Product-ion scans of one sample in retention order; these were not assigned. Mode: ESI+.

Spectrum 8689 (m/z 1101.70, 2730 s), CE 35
{mz=339.21 int=54, mz=391.25 int=33, mz=485.22 int=210, mz=486.16 int=91, mz=504.27 int=49, mz=514.38 int=40, mz=536.27 int=42, mz=598.47 int=28, mz=607.24 int=124, mz=619.29 int=23, mz=632.25 int=23, mz=637.27 int=48, mz=647.22 int=313, mz=665.22 int=999, mz=834.25 int=28, mz=891.39 int=56, mz=892.27 int=34, mz=970.42 int=48, mz=988.25 int=42, mz=1043.28 int=164, mz=1083.59 int=212}

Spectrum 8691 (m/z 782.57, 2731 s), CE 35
{mz=241.47 int=103, mz=262.05 int=111, mz=269.23 int=47, mz=294.50 int=60, mz=355.38 int=47, mz=443.22 int=223, mz=502.48 int=999, mz=504.05 int=85, mz=518.25 int=190, mz=520.35 int=356, mz=597.38 int=62, mz=599.42 int=335, mz=640.35 int=124, mz=641.42 int=338, mz=697.75 int=43, mz=707.88 int=59, mz=723.11 int=54}

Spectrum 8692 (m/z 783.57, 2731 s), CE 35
{mz=249.36 int=90, mz=313.76 int=71, mz=442.70 int=51, mz=443.50 int=36, mz=500.28 int=141, mz=501.37 int=47, mz=502.47 int=999, mz=503.30 int=547, mz=504.24 int=489, mz=518.57 int=83, mz=520.34 int=843, mz=521.15 int=478, mz=522.37 int=337, mz=523.59 int=183, mz=599.77 int=198, mz=600.47 int=62, mz=638.18 int=123, mz=641.52 int=77, mz=642.29 int=184, mz=723.73 int=142, mz=740.14 int=75}

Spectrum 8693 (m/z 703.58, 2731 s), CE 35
{mz=560.56 int=78, mz=578.48 int=848, mz=626.34 int=67, mz=627.73 int=25, mz=685.43 int=999}

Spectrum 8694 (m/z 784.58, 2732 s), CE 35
{mz=311.59 int=56, mz=319.32 int=66, mz=339.61 int=47, mz=341.50 int=206, mz=359.29 int=77, mz=445.24 int=74, mz=500.32 int=55, mz=501.47 int=64, mz=503.55 int=227, mz=505.35 int=179, mz=521.53 int=47, mz=522.59 int=150, mz=556.33 int=154, mz=578.30 int=177, mz=581.37 int=246, mz=599.64 int=102, mz=601.42 int=229, mz=643.27 int=999, mz=645.46 int=127, mz=661.61 int=71, mz=725.59 int=87, mz=741.26 int=132}

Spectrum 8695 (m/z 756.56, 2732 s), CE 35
{mz=278.25 int=42, mz=394.30 int=55, mz=418.98 int=149, mz=422.20 int=91, mz=441.17 int=56, mz=478.22 int=273, mz=496.38 int=233, mz=500.35 int=999, mz=502.25 int=141, mz=505.48 int=46, mz=518.53 int=212, mz=573.24 int=556, mz=614.36 int=133, mz=615.44 int=260, mz=629.19 int=135, mz=684.89 int=55, mz=695.27 int=51, mz=697.33 int=245, mz=720.08 int=150, mz=739.69 int=64}

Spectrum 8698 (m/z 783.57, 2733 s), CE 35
{mz=500.41 int=195, mz=501.64 int=134, mz=502.42 int=999, mz=503.62 int=311, mz=520.41 int=546, mz=521.25 int=811, mz=522.30 int=182, mz=599.37 int=116, mz=600.54 int=123, mz=670.43 int=50, mz=708.86 int=68, mz=723.30 int=288}

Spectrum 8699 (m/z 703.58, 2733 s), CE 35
{mz=560.50 int=78, mz=578.46 int=688, mz=626.46 int=39, mz=685.27 int=999}

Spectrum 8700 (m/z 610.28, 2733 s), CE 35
{mz=174.15 int=36, mz=195.06 int=163, mz=224.25 int=21, mz=236.23 int=100, mz=336.18 int=24, mz=348.28 int=26, mz=365.18 int=129, mz=366.23 int=56, mz=368.30 int=94, mz=369.30 int=33, mz=380.31 int=21, mz=397.21 int=941, mz=398.31 int=244, mz=404.28 int=21, mz=434.20 int=24, mz=436.13 int=126, mz=437.23 int=27, mz=448.15 int=999, mz=449.12 int=265, mz=577.21 int=220, mz=578.24 int=83, mz=592.23 int=32}

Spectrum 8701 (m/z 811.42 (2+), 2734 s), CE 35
{mz=666.02 int=238, mz=666.89 int=55, mz=680.04 int=717, mz=681.00 int=103, mz=722.57 int=200, mz=723.45 int=36, mz=727.60 int=74, mz=736.54 int=999, mz=737.39 int=176, mz=787.75 int=88, mz=788.54 int=103, mz=793.04 int=69, mz=793.85 int=40, mz=994.40 int=47, mz=995.42 int=37, mz=1065.42 int=101, mz=1066.43 int=60, mz=1164.43 int=214, mz=1165.45 int=159, mz=1166.45 int=38, mz=1221.44 int=113, mz=1222.50 int=89}

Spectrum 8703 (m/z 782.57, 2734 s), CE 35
{mz=263.38 int=51, mz=337.34 int=56, mz=359.57 int=275, mz=442.89 int=163, mz=500.35 int=413, mz=502.30 int=999, mz=504.43 int=526, mz=517.87 int=190, mz=520.45 int=786, mz=598.46 int=52, mz=599.55 int=47, mz=627.10 int=71, mz=627.75 int=70, mz=641.53 int=497, mz=722.29 int=139, mz=723.30 int=162, mz=739.19 int=126, mz=767.34 int=184}

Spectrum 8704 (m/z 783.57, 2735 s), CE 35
{mz=265.20 int=73, mz=370.39 int=112, mz=444.46 int=40, mz=500.05 int=20, mz=502.37 int=999, mz=503.30 int=278, mz=504.52 int=95, mz=518.43 int=65, mz=520.27 int=494, mz=521.23 int=158, mz=522.23 int=143, mz=599.58 int=67, mz=641.33 int=65, mz=642.37 int=48, mz=684.09 int=115, mz=724.06 int=38}

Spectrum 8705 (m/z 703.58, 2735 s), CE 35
{mz=560.50 int=80, mz=564.21 int=34, mz=578.40 int=621, mz=626.13 int=104, mz=685.30 int=999}

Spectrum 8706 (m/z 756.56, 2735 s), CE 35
{mz=293.28 int=149, mz=359.43 int=378, mz=373.17 int=204, mz=393.41 int=95, mz=474.29 int=141, mz=478.41 int=480, mz=495.74 int=280, mz=496.36 int=999, mz=500.46 int=845, mz=501.88 int=255, mz=504.48 int=347, mz=518.24 int=429, mz=522.52 int=64, mz=547.18 int=173, mz=576.51 int=159, mz=586.76 int=283, mz=614.14 int=41, mz=615.50 int=546, mz=727.60 int=194}

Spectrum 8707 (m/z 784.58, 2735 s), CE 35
{mz=359.26 int=999, mz=420.49 int=109, mz=502.36 int=119, mz=503.49 int=613, mz=504.22 int=259, mz=506.62 int=158, mz=520.35 int=86, mz=521.79 int=281, mz=524.39 int=149, mz=573.06 int=50, mz=587.32 int=58, mz=588.96 int=63, mz=601.43 int=212, mz=642.69 int=119, mz=643.49 int=999, mz=661.75 int=52, mz=666.35 int=177, mz=699.35 int=53, mz=725.07 int=189, mz=727.55 int=225, mz=741.49 int=152, mz=766.96 int=45}

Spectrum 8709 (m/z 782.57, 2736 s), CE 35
{mz=262.14 int=93, mz=443.45 int=188, mz=502.51 int=999, mz=504.38 int=61, mz=518.21 int=61, mz=520.30 int=269, mz=522.73 int=57, mz=598.67 int=69, mz=599.53 int=85, mz=612.50 int=156, mz=627.54 int=85, mz=641.24 int=265, mz=723.47 int=340, mz=736.49 int=119, mz=739.06 int=42}

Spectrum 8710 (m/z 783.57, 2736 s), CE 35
{mz=317.30 int=29, mz=500.26 int=112, mz=502.25 int=999, mz=503.33 int=95, mz=504.60 int=63, mz=520.35 int=343, mz=521.13 int=127, mz=522.45 int=60, mz=523.36 int=37, mz=574.35 int=20, mz=600.00 int=292, mz=600.69 int=33, mz=723.27 int=99, mz=740.65 int=42}

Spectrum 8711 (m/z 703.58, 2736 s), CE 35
{mz=560.53 int=130, mz=562.46 int=35, mz=564.63 int=56, mz=578.48 int=800, mz=626.24 int=113, mz=685.43 int=999}

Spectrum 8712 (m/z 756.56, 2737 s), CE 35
{mz=262.04 int=125, mz=406.24 int=207, mz=431.09 int=178, mz=450.93 int=118, mz=470.46 int=286, mz=474.07 int=108, mz=478.28 int=504, mz=496.42 int=391, mz=500.32 int=999, mz=518.33 int=117, mz=524.31 int=76, mz=528.40 int=79, mz=551.67 int=118, mz=573.34 int=348, mz=587.51 int=102, mz=614.33 int=311, mz=615.46 int=820, mz=657.28 int=58, mz=663.20 int=119, mz=693.75 int=41, mz=697.66 int=73, mz=737.42 int=266}

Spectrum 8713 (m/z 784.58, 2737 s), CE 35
{mz=291.31 int=134, mz=310.65 int=29, mz=313.01 int=47, mz=318.90 int=33, mz=350.36 int=54, mz=359.59 int=89, mz=361.02 int=128, mz=371.52 int=33, mz=447.09 int=43, mz=478.72 int=70, mz=493.46 int=31, mz=504.35 int=228, mz=505.45 int=49, mz=519.91 int=123, mz=522.40 int=206, mz=524.22 int=49, mz=526.10 int=77, mz=599.28 int=85, mz=601.52 int=42, mz=629.18 int=78, mz=641.48 int=44, mz=643.50 int=999}

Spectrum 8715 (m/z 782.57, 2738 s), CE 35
{mz=262.13 int=208, mz=500.41 int=569, mz=502.30 int=970, mz=504.38 int=115, mz=520.22 int=999, mz=522.44 int=78, mz=599.42 int=152, mz=627.54 int=105, mz=641.49 int=274, mz=651.19 int=217, mz=722.64 int=162}

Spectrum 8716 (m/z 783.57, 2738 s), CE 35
{mz=355.57 int=108, mz=442.07 int=105, mz=443.99 int=40, mz=464.40 int=31, mz=482.10 int=37, mz=500.11 int=117, mz=502.32 int=999, mz=503.29 int=423, mz=504.55 int=88, mz=505.47 int=22, mz=509.40 int=102, mz=517.78 int=122, mz=519.59 int=137, mz=520.37 int=323, mz=521.38 int=168, mz=725.56 int=182, mz=740.27 int=155}

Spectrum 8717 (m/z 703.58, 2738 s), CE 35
{mz=502.46 int=24, mz=520.37 int=34, mz=560.45 int=35, mz=562.52 int=27, mz=564.84 int=27, mz=578.46 int=579, mz=626.42 int=59, mz=685.25 int=999}

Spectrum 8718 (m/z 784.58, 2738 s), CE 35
{mz=299.27 int=84, mz=311.26 int=72, mz=319.34 int=55, mz=339.42 int=143, mz=341.06 int=170, mz=346.20 int=87, mz=359.41 int=561, mz=434.33 int=100, mz=462.45 int=96, mz=500.42 int=79, mz=502.24 int=166, mz=503.53 int=347, mz=504.39 int=274, mz=506.27 int=119, mz=522.00 int=185, mz=524.39 int=55, mz=601.34 int=76, mz=643.43 int=999, mz=646.37 int=55, mz=661.59 int=213, mz=686.90 int=84, mz=741.41 int=208}

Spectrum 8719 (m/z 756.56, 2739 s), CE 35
{mz=280.48 int=89, mz=307.18 int=123, mz=317.55 int=67, mz=359.31 int=131, mz=478.35 int=490, mz=493.68 int=127, mz=496.33 int=999, mz=500.42 int=458, mz=518.27 int=326, mz=520.50 int=64, mz=528.51 int=60, mz=573.20 int=154, mz=574.31 int=116, mz=600.96 int=91, mz=614.40 int=92, mz=615.57 int=335, mz=632.89 int=53, mz=644.66 int=87, mz=679.33 int=91, mz=695.37 int=91, mz=720.49 int=91, mz=728.41 int=85}

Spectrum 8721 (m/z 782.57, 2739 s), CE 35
{mz=251.26 int=55, mz=262.17 int=47, mz=283.57 int=129, mz=356.39 int=63, mz=359.26 int=47, mz=443.24 int=141, mz=445.95 int=59, mz=446.96 int=66, mz=500.18 int=313, mz=502.20 int=999, mz=504.38 int=52, mz=518.10 int=296, mz=520.40 int=578, mz=522.17 int=180, mz=599.50 int=204, mz=627.46 int=118, mz=641.38 int=700, mz=651.46 int=91, mz=722.40 int=113, mz=723.54 int=47}

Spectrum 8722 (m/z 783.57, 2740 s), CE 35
{mz=297.29 int=23, mz=419.20 int=38, mz=441.49 int=108, mz=459.49 int=38, mz=500.36 int=50, mz=501.91 int=534, mz=502.52 int=999, mz=503.69 int=136, mz=504.48 int=142, mz=520.28 int=657, mz=521.80 int=46, mz=522.48 int=47, mz=527.47 int=28, mz=599.64 int=461, mz=600.49 int=25, mz=641.41 int=75, mz=645.34 int=46, mz=723.71 int=103, mz=765.79 int=32}

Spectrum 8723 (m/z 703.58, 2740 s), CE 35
{mz=502.61 int=31, mz=520.47 int=24, mz=560.42 int=65, mz=562.76 int=26, mz=578.43 int=644, mz=626.34 int=88, mz=685.31 int=999}

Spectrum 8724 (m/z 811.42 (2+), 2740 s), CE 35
{mz=308.19 int=33, mz=625.42 int=32, mz=666.01 int=239, mz=666.88 int=64, mz=671.60 int=32, mz=679.79 int=414, mz=680.52 int=401, mz=722.59 int=190, mz=727.96 int=67, mz=736.55 int=999, mz=737.43 int=152, mz=788.07 int=165, mz=788.90 int=33, mz=793.11 int=78, mz=994.38 int=49, mz=1065.40 int=89, mz=1066.46 int=59, mz=1164.47 int=236, mz=1165.48 int=134, mz=1166.45 int=37, mz=1221.48 int=103, mz=1222.52 int=81}

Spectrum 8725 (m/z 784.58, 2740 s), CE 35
{mz=289.16 int=52, mz=346.34 int=71, mz=359.43 int=232, mz=501.23 int=63, mz=502.33 int=88, mz=503.24 int=325, mz=504.27 int=269, mz=506.29 int=277, mz=519.44 int=67, mz=520.19 int=70, mz=521.47 int=70, mz=522.49 int=67, mz=524.55 int=67, mz=599.29 int=60, mz=601.43 int=119, mz=642.94 int=252, mz=643.54 int=999, mz=663.30 int=57, mz=672.40 int=44, mz=685.94 int=48, mz=741.34 int=135, mz=757.72 int=44}

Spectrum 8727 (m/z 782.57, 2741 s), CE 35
{mz=244.43 int=23, mz=441.33 int=30, mz=500.46 int=137, mz=502.38 int=999, mz=520.33 int=306, mz=522.49 int=79, mz=598.61 int=40, mz=599.36 int=61, mz=606.20 int=30, mz=627.41 int=25, mz=641.44 int=333, mz=711.19 int=42, mz=722.25 int=49, mz=723.52 int=72, mz=764.55 int=46}

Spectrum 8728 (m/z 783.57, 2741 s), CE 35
{mz=237.02 int=48, mz=411.38 int=114, mz=478.42 int=53, mz=500.29 int=178, mz=501.47 int=77, mz=502.18 int=999, mz=503.43 int=125, mz=504.38 int=45, mz=505.63 int=62, mz=518.24 int=45, mz=520.42 int=352, mz=521.45 int=88, mz=522.27 int=190, mz=574.44 int=70, mz=600.36 int=281, mz=641.57 int=125, mz=642.56 int=146, mz=697.72 int=59, mz=723.73 int=79, mz=725.38 int=41}

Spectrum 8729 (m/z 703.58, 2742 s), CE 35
{mz=560.42 int=63, mz=578.47 int=662, mz=626.25 int=51, mz=685.31 int=999}

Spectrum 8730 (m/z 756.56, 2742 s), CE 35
{mz=254.05 int=74, mz=319.11 int=110, mz=359.20 int=78, mz=362.88 int=172, mz=478.27 int=372, mz=491.19 int=74, mz=495.26 int=146, mz=496.34 int=801, mz=500.30 int=999, mz=503.37 int=65, mz=518.11 int=142, mz=528.59 int=60, mz=543.38 int=173, mz=573.39 int=211, mz=585.56 int=94, mz=589.60 int=60, mz=601.44 int=187, mz=604.69 int=65, mz=615.54 int=90, mz=671.69 int=56, mz=698.41 int=98, mz=712.46 int=100}

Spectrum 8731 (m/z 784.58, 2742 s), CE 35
{mz=243.93 int=52, mz=261.90 int=42, mz=291.14 int=122, mz=299.80 int=104, mz=319.57 int=184, mz=352.25 int=82, mz=359.39 int=348, mz=415.38 int=129, mz=443.29 int=70, mz=500.31 int=143, mz=501.84 int=125, mz=502.48 int=116, mz=503.59 int=226, mz=504.54 int=145, mz=519.39 int=42, mz=521.27 int=129, mz=522.46 int=51, mz=575.37 int=47, mz=601.72 int=53, mz=619.95 int=161, mz=643.47 int=999, mz=676.51 int=146}

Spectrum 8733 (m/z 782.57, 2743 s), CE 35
{mz=261.99 int=127, mz=359.45 int=46, mz=500.48 int=218, mz=502.45 int=999, mz=504.33 int=49, mz=518.40 int=33, mz=520.38 int=398, mz=522.27 int=81, mz=552.65 int=27, mz=599.67 int=33, mz=641.43 int=656, mz=642.34 int=88, mz=695.00 int=185, mz=698.37 int=177, mz=722.28 int=68, mz=723.12 int=46, mz=739.26 int=103}

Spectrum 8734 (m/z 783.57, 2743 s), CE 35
{mz=313.04 int=57, mz=443.41 int=126, mz=501.68 int=199, mz=502.50 int=999, mz=503.30 int=566, mz=504.41 int=353, mz=518.40 int=54, mz=519.36 int=100, mz=520.59 int=965, mz=521.54 int=315, mz=598.99 int=98, mz=599.61 int=165, mz=628.39 int=118, mz=641.48 int=160, mz=739.58 int=59}

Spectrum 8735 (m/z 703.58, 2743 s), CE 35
{mz=520.64 int=20, mz=564.67 int=37, mz=578.52 int=615, mz=626.25 int=43, mz=684.77 int=67, mz=685.45 int=999}

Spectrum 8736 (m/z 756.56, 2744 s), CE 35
{mz=261.55 int=97, mz=313.34 int=73, mz=337.84 int=37, mz=373.07 int=56, mz=397.18 int=145, mz=478.35 int=470, mz=496.39 int=492, mz=500.19 int=999, mz=502.02 int=46, mz=503.49 int=87, mz=514.60 int=51, mz=518.31 int=37, mz=573.30 int=292, mz=615.47 int=495, mz=641.69 int=146, mz=697.30 int=73, mz=724.81 int=103, mz=738.45 int=69}

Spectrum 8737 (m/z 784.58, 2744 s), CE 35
{mz=231.23 int=62, mz=303.45 int=58, mz=319.06 int=115, mz=324.96 int=107, mz=359.45 int=572, mz=464.67 int=63, mz=502.50 int=198, mz=503.33 int=104, mz=504.11 int=351, mz=505.64 int=163, mz=520.55 int=62, mz=521.50 int=184, mz=522.44 int=195, mz=601.42 int=55, mz=641.59 int=85, mz=642.99 int=999, mz=643.59 int=532, mz=653.93 int=49, mz=659.47 int=50, mz=725.61 int=99, mz=741.23 int=253, mz=757.26 int=108}

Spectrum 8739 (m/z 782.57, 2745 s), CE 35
{mz=262.25 int=48, mz=263.22 int=211, mz=355.42 int=76, mz=364.41 int=104, mz=379.15 int=86, mz=500.40 int=268, mz=502.32 int=999, mz=504.51 int=83, mz=520.18 int=517, mz=526.65 int=74, mz=598.93 int=218, mz=599.64 int=46, mz=637.45 int=89, mz=641.44 int=292, mz=651.06 int=39, mz=651.72 int=54, mz=653.64 int=45, mz=723.21 int=54}

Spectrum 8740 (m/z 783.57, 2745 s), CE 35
{mz=355.51 int=182, mz=360.39 int=151, mz=366.43 int=120, mz=446.02 int=79, mz=471.46 int=46, mz=500.22 int=158, mz=502.03 int=999, mz=503.03 int=111, mz=504.72 int=177, mz=520.40 int=905, mz=521.27 int=230, mz=522.37 int=306, mz=600.57 int=179, mz=641.69 int=38, mz=702.21 int=104, mz=704.46 int=54, mz=725.62 int=71}

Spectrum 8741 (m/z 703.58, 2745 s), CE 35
{mz=502.28 int=20, mz=560.44 int=90, mz=562.43 int=32, mz=578.49 int=575, mz=626.37 int=54, mz=685.33 int=999}

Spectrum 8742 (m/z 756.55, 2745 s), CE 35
{mz=359.27 int=96, mz=449.31 int=128, mz=474.26 int=120, mz=478.34 int=604, mz=496.26 int=532, mz=500.24 int=869, mz=502.55 int=309, mz=515.60 int=358, mz=518.52 int=104, mz=544.42 int=430, mz=573.59 int=999, mz=594.33 int=97, mz=601.68 int=91, mz=615.43 int=579, mz=630.03 int=112, mz=696.75 int=264, mz=713.30 int=136, mz=723.13 int=183, mz=725.03 int=73, mz=738.52 int=128}

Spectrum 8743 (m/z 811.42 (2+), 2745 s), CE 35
{mz=666.10 int=237, mz=666.84 int=55, mz=671.14 int=43, mz=680.09 int=663, mz=680.93 int=157, mz=722.64 int=185, mz=723.38 int=36, mz=727.76 int=75, mz=736.61 int=999, mz=737.46 int=306, mz=788.17 int=163, mz=789.02 int=37, mz=792.98 int=62, mz=793.96 int=56, mz=994.39 int=53, mz=1065.35 int=88, mz=1066.46 int=55, mz=1164.52 int=178, mz=1165.51 int=202, mz=1166.51 int=62, mz=1221.51 int=124, mz=1222.45 int=98}

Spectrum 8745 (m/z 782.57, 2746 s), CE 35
{mz=269.48 int=33, mz=355.55 int=211, mz=359.45 int=97, mz=363.37 int=56, mz=500.22 int=138, mz=502.36 int=999, mz=503.86 int=144, mz=504.53 int=41, mz=520.41 int=194, mz=522.17 int=66, mz=547.27 int=33, mz=599.46 int=317, mz=627.55 int=50, mz=637.43 int=39, mz=641.55 int=493, mz=651.23 int=242, mz=723.24 int=173, mz=759.54 int=65}

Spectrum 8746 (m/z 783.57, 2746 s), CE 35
{mz=500.29 int=146, mz=501.59 int=106, mz=502.43 int=869, mz=503.22 int=235, mz=504.50 int=779, mz=505.26 int=102, mz=520.30 int=999, mz=521.29 int=410, mz=522.63 int=106, mz=523.48 int=106, mz=598.56 int=154, mz=604.41 int=91, mz=641.51 int=260, mz=658.71 int=299, mz=739.04 int=250}

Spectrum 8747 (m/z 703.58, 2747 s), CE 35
{mz=560.37 int=41, mz=562.43 int=24, mz=578.47 int=541, mz=625.97 int=35, mz=626.58 int=29, mz=685.33 int=999}

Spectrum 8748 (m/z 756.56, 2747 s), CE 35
{mz=317.46 int=182, mz=333.33 int=245, mz=478.35 int=797, mz=496.32 int=999, mz=500.23 int=566, mz=506.31 int=171, mz=509.32 int=99, mz=514.47 int=118, mz=515.12 int=134, mz=518.29 int=477, mz=522.65 int=113, mz=549.24 int=444, mz=573.57 int=543, mz=614.89 int=114, mz=615.52 int=219, mz=657.45 int=161, mz=660.22 int=97, mz=684.72 int=129, mz=710.52 int=163, mz=713.52 int=192, mz=729.21 int=81, mz=737.63 int=108}

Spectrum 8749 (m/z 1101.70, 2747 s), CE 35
{mz=339.18 int=64, mz=391.16 int=37, mz=485.25 int=129, mz=486.30 int=85, mz=504.22 int=51, mz=514.21 int=39, mz=536.26 int=21, mz=598.23 int=26, mz=607.29 int=83, mz=632.22 int=51, mz=647.24 int=272, mz=665.20 int=999, mz=745.41 int=23, mz=833.62 int=25, mz=859.37 int=21, mz=875.06 int=28, mz=891.59 int=118, mz=892.45 int=64, mz=970.31 int=32, mz=988.56 int=54, mz=1043.36 int=166, mz=1083.59 int=235}

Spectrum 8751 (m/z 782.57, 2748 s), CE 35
{mz=337.31 int=103, mz=495.01 int=70, mz=500.31 int=163, mz=502.42 int=999, mz=504.48 int=70, mz=518.16 int=137, mz=520.33 int=361, mz=522.42 int=155, mz=641.27 int=532, mz=711.68 int=47, mz=722.74 int=219, mz=723.35 int=53}

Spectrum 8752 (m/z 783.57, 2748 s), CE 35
{mz=321.35 int=54, mz=339.46 int=47, mz=355.40 int=114, mz=405.58 int=90, mz=500.46 int=147, mz=501.38 int=54, mz=502.37 int=999, mz=503.37 int=659, mz=504.43 int=180, mz=505.29 int=153, mz=520.26 int=504, mz=521.22 int=527, mz=522.67 int=91, mz=523.36 int=187, mz=574.69 int=34, mz=599.50 int=131, mz=600.52 int=157, mz=627.22 int=64, mz=630.01 int=148, mz=642.21 int=391, mz=723.30 int=97, mz=724.42 int=161}

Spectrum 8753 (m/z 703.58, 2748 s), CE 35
{mz=560.50 int=89, mz=564.49 int=26, mz=578.45 int=582, mz=626.04 int=60, mz=649.12 int=25, mz=685.42 int=999, mz=687.15 int=21}

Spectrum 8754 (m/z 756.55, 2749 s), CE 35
{mz=261.24 int=68, mz=317.20 int=121, mz=450.42 int=55, mz=468.47 int=50, mz=471.43 int=103, mz=476.35 int=71, mz=478.43 int=450, mz=495.87 int=389, mz=496.51 int=28, mz=500.37 int=999, mz=518.50 int=69, mz=544.39 int=121, mz=573.27 int=333, mz=576.40 int=32, mz=615.49 int=582, mz=627.47 int=107, mz=714.63 int=71, mz=722.97 int=79, mz=738.32 int=71}

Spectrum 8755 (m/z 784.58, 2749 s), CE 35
{mz=359.21 int=320, mz=443.55 int=41, mz=479.28 int=45, mz=490.21 int=54, mz=501.25 int=81, mz=502.58 int=312, mz=503.47 int=124, mz=504.51 int=514, mz=506.63 int=45, mz=521.28 int=119, mz=522.31 int=57, mz=524.58 int=63, mz=570.53 int=65, mz=601.68 int=63, mz=608.23 int=47, mz=639.88 int=61, mz=643.42 int=999, mz=671.72 int=44, mz=686.55 int=140, mz=725.48 int=253, mz=741.48 int=76, mz=756.33 int=73}

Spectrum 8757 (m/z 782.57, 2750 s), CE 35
{mz=262.08 int=97, mz=285.16 int=75, mz=350.83 int=107, mz=355.48 int=206, mz=366.29 int=36, mz=464.43 int=79, mz=500.62 int=39, mz=502.41 int=999, mz=504.34 int=214, mz=518.13 int=33, mz=520.30 int=954, mz=521.90 int=90, mz=522.54 int=230, mz=597.41 int=68, mz=599.39 int=356, mz=637.36 int=311, mz=641.45 int=118, mz=722.56 int=34, mz=723.40 int=72, mz=747.04 int=106}

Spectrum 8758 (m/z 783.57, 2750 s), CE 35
{mz=500.26 int=190, mz=502.35 int=594, mz=503.39 int=475, mz=504.11 int=112, mz=520.35 int=999, mz=521.23 int=183, mz=522.22 int=193, mz=527.16 int=40, mz=574.37 int=34, mz=600.57 int=36, mz=641.46 int=122, mz=663.31 int=269, mz=685.79 int=45, mz=724.39 int=56}

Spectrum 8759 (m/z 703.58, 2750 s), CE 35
{mz=559.90 int=27, mz=560.69 int=26, mz=564.36 int=25, mz=578.35 int=841, mz=626.43 int=63, mz=668.81 int=33, mz=685.34 int=999}

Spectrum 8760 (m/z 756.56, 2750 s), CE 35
{mz=291.24 int=65, mz=317.28 int=58, mz=396.87 int=100, mz=421.99 int=67, mz=441.23 int=89, mz=443.12 int=58, mz=449.17 int=58, mz=464.40 int=197, mz=478.31 int=507, mz=496.37 int=231, mz=500.42 int=999, mz=502.14 int=62, mz=518.29 int=525, mz=520.33 int=46, mz=573.31 int=100, mz=589.70 int=79, mz=598.09 int=79, mz=615.39 int=179, mz=625.32 int=43, mz=628.98 int=68, mz=631.31 int=50, mz=715.65 int=162}

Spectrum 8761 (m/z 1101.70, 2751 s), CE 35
{mz=339.18 int=59, mz=357.25 int=24, mz=372.22 int=24, mz=485.21 int=127, mz=486.22 int=108, mz=504.31 int=77, mz=514.22 int=39, mz=536.11 int=23, mz=607.36 int=135, mz=619.29 int=40, mz=632.20 int=33, mz=647.34 int=290, mz=665.24 int=999, mz=834.31 int=42, mz=859.35 int=34, mz=891.30 int=48, mz=892.35 int=62, mz=970.45 int=44, mz=988.47 int=47, mz=1043.29 int=166, mz=1083.00 int=27, mz=1083.63 int=233}

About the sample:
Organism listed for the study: Spinacia oleracea
Instrument: LTQ-FT (Thermo Fisher Scientific)
This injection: organism: Spinacia oleracea; tissue: leaf; treatment: normal film
